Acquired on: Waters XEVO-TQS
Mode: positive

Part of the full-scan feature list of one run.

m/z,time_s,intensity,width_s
834.482,726,1.5e7,16
401.907,727,1.4e7,10
326.305,727,1.3e7,10
538.126,727,1.2e7,6
402.099,728,1.5e7,34
402.483,729,1.4e7,25
402.035,730,1.4e7,31
570.899,730,1.3e7,6
537.421,736,1.2e7,7
268.114,738,1.5e7,19
760.875,739,1.4e7,10
571.347,739,1.3e7,7
268.306,742,1.6e7,37
760.939,744,1.4e7,49
488.325,744,1.3e7,12
268.370,745,1.5e7,29
760.811,746,1.5e7,91
268.242,747,1.6e7,48
488.005,747,1.4e7,19
388.720,748,1.4e7,7
516.746,750,1.4e7,13
402.035,753,1.5e7,18
488.133,754,1.4e7,8
541.902,755,1.5e7,76
571.283,755,1.4e7,5
331.555,756,1.3e7,11
268.050,757,1.4e7,25
457.663,758,1.5e7,11
387.760,761,1.6e7,143
516.746,761,1.6e7,16
542.670,761,1.5e7,19
488.005,761,1.3e7,6
687.267,763,1.5e7,12
326.498,764,1.5e7,14
834.546,764,1.4e7,8
326.177,765,1.6e7,44
240.586,765,1.4e7,16
761.003,766,1.3e7,16
536.909,768,1.4e7,14
537.229,770,1.3e7,16
